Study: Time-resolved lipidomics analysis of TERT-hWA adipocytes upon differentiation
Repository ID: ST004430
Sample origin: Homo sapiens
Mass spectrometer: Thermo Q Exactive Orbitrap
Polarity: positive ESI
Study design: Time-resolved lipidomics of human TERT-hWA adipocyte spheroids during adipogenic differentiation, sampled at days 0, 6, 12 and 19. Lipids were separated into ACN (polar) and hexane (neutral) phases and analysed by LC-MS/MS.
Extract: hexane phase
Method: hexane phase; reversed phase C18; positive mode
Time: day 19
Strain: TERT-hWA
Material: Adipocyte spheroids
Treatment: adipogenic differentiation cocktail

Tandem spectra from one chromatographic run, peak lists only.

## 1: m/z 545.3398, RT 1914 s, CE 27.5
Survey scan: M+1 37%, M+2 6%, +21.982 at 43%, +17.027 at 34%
# vs over 50%
363.1724
# s 15 to 50%
307.1097; 423.2301; 419.2351
# m 4 to 15%
232.9105; 158.9643; 90.9773; 489.2775; 300.8979; 226.9523; 367.1676; 479.2917; 433.2148; 178.9023; 251.0473

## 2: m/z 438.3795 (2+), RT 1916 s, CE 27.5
# vs over 50%
133.0862; 239.1493; 89.0603
# s 15 to 50%
80.9485; 177.1125; 66.3651; 90.9773
# m 4 to 15%
216.9231; 149.1175; 158.9645; 151.0967; 195.1232; 107.9672; 226.9517; 97.0080; 107.0707; 227.2007; 243.9417

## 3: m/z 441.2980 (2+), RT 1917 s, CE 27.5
# vs over 50%
441.2984
# m 4 to 15%
66.4186; 102.0919; 315.1568; 216.1235; 334.7276
# w up to 4%
97.0085; 97.0056; 234.1775; 66.4168; 202.1085; 765.9839; 89.0605; 236.9878; 284.1873; 870.7327; 585.3741; 107.8786

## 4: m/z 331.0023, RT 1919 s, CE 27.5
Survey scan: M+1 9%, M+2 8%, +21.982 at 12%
# vs over 50%
98.9847
# s 15 to 50%
159.0420; 80.9485
# m 4 to 15%
178.9021; 176.9895; 174.9924

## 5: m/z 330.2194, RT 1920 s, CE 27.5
# vs over 50%
98.9847
# s 15 to 50%
215.0835; 159.0419; 275.1410
# m 4 to 15%
159.0208; 91.0548; 174.9925; 271.1463; 80.9485; 175.9961; 176.9899; 97.0066

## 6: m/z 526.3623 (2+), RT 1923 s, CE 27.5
# vs over 50%
102.0919; 133.0862; 89.0604; 526.3622
# s 15 to 50%
327.2018; 177.1125; 868.5535
# m 4 to 15%
123.1173; 375.7677; 334.7282; 149.1176; 216.9233; 284.1861; 869.5536; 585.3737; 128.1075; 302.1966; 283.1758

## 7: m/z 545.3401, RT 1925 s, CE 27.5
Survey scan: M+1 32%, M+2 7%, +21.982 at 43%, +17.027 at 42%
# vs over 50%
363.1725
# s 15 to 50%
307.1099; 423.2304; 419.2355
# m 4 to 15%
232.9104; 433.2151; 158.9644; 90.9772; 479.2935; 178.9023; 367.1673; 489.2783; 300.8976; 226.9518; 251.0474; 57.0707

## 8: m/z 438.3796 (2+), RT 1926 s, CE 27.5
# vs over 50%
239.1493; 133.0862; 89.0604
# s 15 to 50%
177.1125; 66.3665; 80.9486
# m 4 to 15%
90.9773; 216.9228; 149.1175; 107.9673; 151.0968; 158.9646; 195.1230; 226.9522; 107.0707; 97.0061; 71.0864; 62.9826

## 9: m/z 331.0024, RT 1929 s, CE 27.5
# vs over 50%
98.9847
# s 15 to 50%
159.0420; 80.9486
# m 4 to 15%
176.9896; 178.9022; 174.9925

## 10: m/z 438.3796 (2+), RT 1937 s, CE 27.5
# vs over 50%
239.1494; 133.0863; 89.0604
# s 15 to 50%
80.9486; 177.1126; 90.9773
# m 4 to 15%
216.9233; 107.9673; 66.0219; 149.1176; 66.0239; 151.0968; 195.1231; 158.9645; 107.0707; 243.9428; 175.9549; 226.9523

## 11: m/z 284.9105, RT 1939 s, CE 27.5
# vs over 50%
80.9486; 160.9768; 63.0005; 222.9692
# s 15 to 50%
125.0002; 98.9847; 90.9773; 62.9826
# m 4 to 15%
81.0109; 221.0343; 159.0419; 186.9925; 185.0577; 216.9235; 283.0266

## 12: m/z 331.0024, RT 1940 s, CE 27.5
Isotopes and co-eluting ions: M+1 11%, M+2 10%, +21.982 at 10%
# vs over 50%
98.9847
# s 15 to 50%
159.0420; 80.9486
# m 4 to 15%
176.9896; 178.9022; 174.9926

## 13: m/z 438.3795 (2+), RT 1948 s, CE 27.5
# vs over 50%
133.0862; 239.1493; 89.0603
# s 15 to 50%
80.9486; 177.1125; 216.9231; 90.9773
# m 4 to 15%
107.9674; 151.0967; 66.3661; 158.9645; 149.1173; 195.1230; 226.9517; 243.9423; 66.3641; 97.0073; 175.9543

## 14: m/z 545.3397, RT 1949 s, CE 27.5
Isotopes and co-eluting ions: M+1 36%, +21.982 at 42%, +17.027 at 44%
# vs over 50%
363.1723
# s 15 to 50%
307.1097; 419.2354; 90.9772; 232.9104; 423.2306; 66.0734; 158.9644
# m 4 to 15%
433.2131; 226.9521; 178.9023; 97.0068; 489.2775; 367.1675; 479.2928; 251.0472; 204.9544; 300.8978

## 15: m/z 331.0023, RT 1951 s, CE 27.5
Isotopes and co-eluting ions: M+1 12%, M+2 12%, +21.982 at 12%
# vs over 50%
98.9848
# s 15 to 50%
159.0420; 80.9486
# m 4 to 15%
178.9022; 176.9896; 174.9925

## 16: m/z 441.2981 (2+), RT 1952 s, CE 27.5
# vs over 50%
441.2984
# s 15 to 50%
65.6724
# m 4 to 15%
65.6743; 102.0919; 97.0089; 315.1570; 334.7280
# w up to 4%
97.0054; 216.1234; 482.3247; 236.9886; 846.3395; 402.6702; 343.3359; 89.0603; 123.1171; 362.0998; 624.7869

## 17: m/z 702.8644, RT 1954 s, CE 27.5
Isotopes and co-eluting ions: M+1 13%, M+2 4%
# vs over 50%
226.9519
# s 15 to 50%
158.9644
# m 4 to 15%
90.9772; 362.9269

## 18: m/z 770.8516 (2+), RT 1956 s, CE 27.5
# vs over 50%
226.9518
# s 15 to 50%
362.9268
# m 4 to 15%
158.9643; 430.9146; 294.9393

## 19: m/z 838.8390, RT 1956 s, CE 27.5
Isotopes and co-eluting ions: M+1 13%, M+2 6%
# vs over 50%
226.9519
# s 15 to 50%
362.9269
# m 4 to 15%
158.9644; 90.9772; 430.9147; 294.9394

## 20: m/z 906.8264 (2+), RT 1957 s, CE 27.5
# vs over 50%
226.9519; 362.9270
# s 15 to 50%
430.9148
# m 4 to 15%
158.9643; 294.9395; 498.9024; 566.8900

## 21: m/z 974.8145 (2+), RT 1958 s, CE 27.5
# vs over 50%
226.9518; 362.9268; 430.9147
# m 4 to 15%
294.9394; 498.9023; 158.9643; 566.8898; 634.8768

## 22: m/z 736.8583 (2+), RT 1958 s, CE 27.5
# vs over 50%
226.9519
# s 15 to 50%
362.9270; 158.9644; 430.9148
# m 4 to 15%
294.9394; 498.9021

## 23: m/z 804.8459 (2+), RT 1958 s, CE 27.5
# vs over 50%
226.9519
# s 15 to 50%
362.9269; 430.9148; 158.9644
# m 4 to 15%
498.9025; 566.8901; 294.9395

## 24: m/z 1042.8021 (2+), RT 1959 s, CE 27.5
# vs over 50%
226.9519; 430.9148; 362.9270
# s 15 to 50%
498.9024
# m 4 to 15%
566.8898; 294.9395; 158.9644; 634.8776; 702.8646; 770.8522

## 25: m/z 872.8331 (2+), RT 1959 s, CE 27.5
# vs over 50%
226.9518; 430.9148
# s 15 to 50%
362.9268; 158.9643; 498.9023; 566.8899
# m 4 to 15%
634.8773; 294.9394; 702.8647

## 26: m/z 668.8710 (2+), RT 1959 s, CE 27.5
# vs over 50%
226.9519
# s 15 to 50%
158.9644; 362.9269; 430.9149
# m 4 to 15%
294.9393; 97.0067

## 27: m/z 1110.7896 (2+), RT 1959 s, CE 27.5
# vs over 50%
430.9148; 226.9518; 362.9269
# s 15 to 50%
498.9024; 566.8899
# m 4 to 15%
294.9395; 634.8773; 158.9644; 702.8647; 770.8528; 838.8398

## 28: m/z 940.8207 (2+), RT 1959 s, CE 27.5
# vs over 50%
226.9519; 430.9147
# s 15 to 50%
362.9269; 158.9644; 498.9023; 566.8898; 634.8769
# m 4 to 15%
702.8650; 294.9394; 770.8535

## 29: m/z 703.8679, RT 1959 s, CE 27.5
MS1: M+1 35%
# vs over 50%
226.9519
# s 15 to 50%
227.9553; 158.9644; 90.9772
# m 4 to 15%
362.9270; 97.0088; 159.9676

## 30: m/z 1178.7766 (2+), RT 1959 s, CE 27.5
# vs over 50%
430.9148; 362.9269; 226.9518
# s 15 to 50%
498.9024; 566.8898
# m 4 to 15%
702.8645; 634.8774; 770.8522; 294.9394; 838.8392; 906.8279

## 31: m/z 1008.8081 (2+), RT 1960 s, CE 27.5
# vs over 50%
226.9519; 430.9148
# s 15 to 50%
362.9269; 158.9644; 566.8896; 702.8647; 498.9023; 634.8771
# m 4 to 15%
770.8517; 294.9395; 838.8388

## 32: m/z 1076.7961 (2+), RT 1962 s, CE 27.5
# vs over 50%
226.9518; 430.9146
# s 15 to 50%
362.9267; 158.9644; 566.8894; 498.9017; 702.8658; 634.8779; 770.8505
# m 4 to 15%
838.8394; 294.9399; 906.8287

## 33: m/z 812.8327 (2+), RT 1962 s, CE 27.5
# vs over 50%
226.9518; 430.9149
# s 15 to 50%
242.9259; 362.9267; 158.9644; 446.8884; 498.9032; 378.9010
# m 4 to 15%
174.9381; 566.8920; 634.8765; 294.9397; 582.8671

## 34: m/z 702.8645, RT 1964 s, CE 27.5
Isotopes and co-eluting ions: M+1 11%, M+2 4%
# vs over 50%
226.9519
# s 15 to 50%
158.9644
# m 4 to 15%
90.9772; 362.9267

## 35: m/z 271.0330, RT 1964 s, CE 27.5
# vs over 50%
135.0032
# s 15 to 50%
159.0212
# m 4 to 15%
97.0090; 97.0055; 171.0630; 229.1103; 57.0708

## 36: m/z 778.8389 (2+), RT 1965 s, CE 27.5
# vs over 50%
226.9518
# s 15 to 50%
362.9267; 242.9256; 430.9143; 158.9643
# m 4 to 15%
294.9397; 446.8891; 378.9017; 174.9381; 498.9027; 566.8904; 234.8940; 362.9490

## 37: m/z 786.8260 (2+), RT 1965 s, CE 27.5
# vs over 50%
242.9259
# s 15 to 50%
226.9518; 378.9009
# m 4 to 15%
362.9265; 174.9384; 310.9127; 446.8883; 158.9643; 430.9150

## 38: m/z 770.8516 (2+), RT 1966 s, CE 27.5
# vs over 50%
226.9518
# s 15 to 50%
362.9267
# m 4 to 15%
158.9643; 430.9147; 294.9394

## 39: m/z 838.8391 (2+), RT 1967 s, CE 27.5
# vs over 50%
226.9518
# s 15 to 50%
362.9268; 430.9146
# m 4 to 15%
294.9394; 158.9644; 498.9021

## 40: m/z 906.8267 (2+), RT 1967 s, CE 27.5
# vs over 50%
226.9518; 362.9268
# s 15 to 50%
430.9146
# m 4 to 15%
158.9644; 294.9395; 498.9023

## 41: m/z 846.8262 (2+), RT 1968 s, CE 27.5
# vs over 50%
226.9518; 242.9259; 430.9142
# s 15 to 50%
362.9265; 158.9647; 174.9381; 498.9030; 446.8879
# m 4 to 15%
378.9003; 566.8885; 702.8692; 634.8786; 438.8697; 207.3072; 302.8911; 585.4161; 1442.3405; 294.9411

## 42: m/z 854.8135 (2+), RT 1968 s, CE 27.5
# vs over 50%
242.9258
# s 15 to 50%
226.9519; 378.9010; 362.9270; 446.8886; 310.9129
# m 4 to 15%
430.9143; 174.9379; 158.9641

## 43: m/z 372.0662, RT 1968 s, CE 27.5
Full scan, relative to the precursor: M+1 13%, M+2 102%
# vs over 50%
97.0076; 103.0396
# s 15 to 50%
98.9846; 324.1234; 90.9773; 174.9924; 308.9718; 138.1811; 189.0537

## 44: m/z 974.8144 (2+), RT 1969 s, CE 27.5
# vs over 50%
226.9517; 362.9265; 430.9145
# s 15 to 50%
294.9392
# m 4 to 15%
158.9644; 498.9011; 566.8892

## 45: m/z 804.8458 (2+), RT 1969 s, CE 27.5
# vs over 50%
226.9517
# s 15 to 50%
362.9266; 430.9148; 158.9643; 498.9023
# m 4 to 15%
294.9396; 566.8910; 228.8564; 242.9263

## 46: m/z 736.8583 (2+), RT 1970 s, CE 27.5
# vs over 50%
226.9517
# s 15 to 50%
362.9267; 430.9151; 158.9644
# m 4 to 15%
294.9392; 1340.4454; 637.5309

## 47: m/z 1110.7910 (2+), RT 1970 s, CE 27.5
# vs over 50%
430.9147; 362.9267; 226.9517
# s 15 to 50%
498.9024; 566.8892
# m 4 to 15%
294.9393; 158.9645; 634.8762

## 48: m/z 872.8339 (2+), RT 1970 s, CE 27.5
# vs over 50%
226.9518
# s 15 to 50%
430.9145; 158.9643; 362.9263
# m 4 to 15%
498.9035; 634.8785; 566.8902; 294.9401; 702.8654; 270.9774; 1094.7059; 1291.9951; 127.7647; 275.5799

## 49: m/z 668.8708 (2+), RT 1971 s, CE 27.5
# vs over 50%
226.9519
# s 15 to 50%
158.9644; 97.0083; 362.9268; 430.9147
# m 4 to 15%
1043.6716; 270.9773; 700.3396; 117.3884; 229.1959; 339.0837; 148.4097; 104.6097; 185.7742; 280.5522; 108.0668

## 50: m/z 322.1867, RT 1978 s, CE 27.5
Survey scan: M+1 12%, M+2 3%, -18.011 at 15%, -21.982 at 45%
# vs over 50%
97.0089; 97.0053
# s 15 to 50%
163.1460; 176.9935

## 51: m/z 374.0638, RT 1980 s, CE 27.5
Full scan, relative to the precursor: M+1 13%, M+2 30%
# vs over 50%
97.0071
# s 15 to 50%
308.9006; 90.9772; 180.8401; 174.9931; 318.6799
# m 4 to 15%
69.0029

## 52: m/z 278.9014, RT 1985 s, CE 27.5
# vs over 50%
164.9208; 149.0237
# s 15 to 50%
80.9485
# m 4 to 15%
57.0708; 191.0705; 209.0814; 97.0079; 87.0447

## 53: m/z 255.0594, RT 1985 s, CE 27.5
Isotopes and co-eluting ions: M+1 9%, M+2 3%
# vs over 50%
255.0592
# s 15 to 50%
195.1385; 97.0063; 109.1019; 209.0536; 81.0707; 97.0092; 57.0708
# m 4 to 15%
85.1020; 135.1169; 144.9655; 168.1082

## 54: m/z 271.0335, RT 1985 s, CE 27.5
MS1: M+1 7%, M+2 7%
# vs over 50%
66.0546
# s 15 to 50%
135.0033; 97.0079
# m 4 to 15%
228.9243; 135.0193; 266.1037

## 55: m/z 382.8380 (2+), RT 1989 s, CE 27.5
# vs over 50%
164.9208
# s 15 to 50%
66.4154; 284.8704; 97.0082
# m 4 to 15%
66.4127; 66.4167; 178.1359; 73.7657; 341.6149; 56.6908; 339.2384; 53.8279; 596.2542; 66.2887; 344.9991; 120.8026; 72.4771; 415.7376

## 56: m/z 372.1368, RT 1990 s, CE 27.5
# vs over 50%
65.9112
# s 15 to 50%
97.0073; 90.9773
# m 4 to 15%
98.9847; 210.8321; 315.8190; 174.9923; 309.1897; 123.0758; 327.1315; 206.8210; 133.0618; 56.9907; 190.1246; 70.9927; 68.0154; 170.0744

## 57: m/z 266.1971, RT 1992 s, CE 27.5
# vs over 50%
87.0447; 97.0087; 159.1170; 59.0500; 97.0058; 161.0600
# s 15 to 50%
115.0760; 101.0602; 220.1325; 103.8526; 93.0812; 249.8766; 122.8325; 133.9607

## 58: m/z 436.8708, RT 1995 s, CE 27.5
# vs over 50%
232.9082; 368.8224; 164.9207
# s 15 to 50%
318.8452; 97.0067; 360.8935; 300.8960; 90.9774
# m 4 to 15%
300.8349; 220.9344; 280.8096; 293.2307; 356.7994; 61.0140; 279.1042

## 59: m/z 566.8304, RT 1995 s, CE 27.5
# vs over 50%
430.7938
# s 15 to 50%
430.8541; 498.7810
# m 4 to 15%
489.0064

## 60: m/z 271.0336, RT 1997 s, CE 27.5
# vs over 50%
97.0079; 135.0031
# s 15 to 50%
164.9207; 82.9457; 228.9247; 159.0207; 178.9472; 231.8597; 97.0052; 234.2246; 156.1537; 82.9798; 62.0607; 118.9835; 85.9492; 52.0204

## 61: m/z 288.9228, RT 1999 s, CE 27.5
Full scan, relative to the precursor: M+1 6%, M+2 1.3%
# vs over 50%
90.9773
# s 15 to 50%
220.9349

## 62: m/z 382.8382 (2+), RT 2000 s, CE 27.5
# vs over 50%
164.9208; 66.0085
# s 15 to 50%
284.8701; 97.0065
# m 4 to 15%
142.9387; 302.8671; 316.8144; 435.6208; 169.7719; 99.0095; 202.0275; 291.6889; 325.6747; 528.8546; 236.6233; 207.7495; 298.6644; 66.0383

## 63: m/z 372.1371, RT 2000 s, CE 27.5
# vs over 50%
97.0081; 98.9847; 90.9772
# s 15 to 50%
248.1947; 250.9997; 174.9925; 97.0052; 111.8847; 210.9114; 204.0507; 77.0437

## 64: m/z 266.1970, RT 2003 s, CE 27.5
# vs over 50%
101.0602; 161.0601; 97.0064; 59.0500; 115.0758; 159.1171; 87.0448
# s 15 to 50%
203.1071; 220.1337; 67.9574; 249.7286; 85.9356; 120.1051

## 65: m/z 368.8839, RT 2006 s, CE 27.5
# vs over 50%
164.9208; 318.8458; 360.8923; 232.9085
# s 15 to 50%
300.8355; 90.9773; 327.0787; 97.0063; 97.0092
# m 4 to 15%
336.8569; 96.0037; 251.7160; 306.2787; 341.8634; 366.8071; 109.8852; 80.9466; 302.7311

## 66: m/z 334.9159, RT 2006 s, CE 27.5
# vs over 50%
90.9772
# s 15 to 50%
97.0078
# m 4 to 15%
254.2794; 222.1596; 83.9683; 231.2080; 219.2551; 268.9552; 55.0845; 206.9110

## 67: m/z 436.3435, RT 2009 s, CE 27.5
# vs over 50%
368.8230
# s 15 to 50%
164.9207; 318.8457; 232.9083; 97.0058; 360.8940; 97.0089; 300.8356; 220.9350
# m 4 to 15%
90.9772; 149.0233; 317.1851; 71.0862; 368.2625; 189.1740; 216.2115; 134.8594; 98.1231

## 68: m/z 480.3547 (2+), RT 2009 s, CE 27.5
# vs over 50%
97.0067
# s 15 to 50%
90.9772; 302.8687; 282.9075; 843.3632; 952.1493; 220.9355; 122.1962; 640.6769; 91.8849; 223.9061; 269.7241; 401.3289; 102.3945; 166.9922; 76.7866; 94.1276; 70.9720

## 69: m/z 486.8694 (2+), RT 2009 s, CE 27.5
# vs over 50%
90.9772; 350.8921; 220.9344; 97.0064; 288.9223
# s 15 to 50%
282.9057; 528.2475; 333.6527; 230.6915; 153.8665; 508.5999; 129.1635; 368.8202; 94.6629; 92.4056; 256.8847

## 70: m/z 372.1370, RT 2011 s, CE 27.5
# vs over 50%
65.9744
# s 15 to 50%
65.9725; 97.0084; 98.9848; 174.9923
# m 4 to 15%
181.2254; 203.9748; 117.0570; 98.0517

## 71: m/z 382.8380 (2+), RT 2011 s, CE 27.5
# vs over 50%
164.9208
# s 15 to 50%
66.2907; 284.8703
# m 4 to 15%
97.0079; 295.2480; 128.3697; 563.5757; 384.6479; 87.9415; 115.3763; 293.7957; 508.2720; 83.9272; 350.1100; 113.2491; 427.8674; 314.7520; 656.6261

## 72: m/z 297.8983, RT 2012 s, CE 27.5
# vs over 50%
97.0087; 254.1866
# s 15 to 50%
242.8112; 168.8059; 166.9670; 131.9811; 120.0558

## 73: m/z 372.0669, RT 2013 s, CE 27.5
# vs over 50%
66.0945
# s 15 to 50%
97.0076; 327.0778; 66.0965; 98.9848; 174.9930
# m 4 to 15%
253.7985; 90.9774; 142.9394; 298.9388; 103.0397; 66.8872; 167.8203; 72.8769

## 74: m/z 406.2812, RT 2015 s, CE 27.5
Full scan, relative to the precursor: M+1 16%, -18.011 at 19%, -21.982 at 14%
# vs over 50%
164.9208; 97.0069
# s 15 to 50%
262.8878; 403.7949; 185.0811; 337.7531; 388.8165; 155.1591; 177.7809
# m 4 to 15%
163.8176; 92.8759; 145.9467; 60.8864
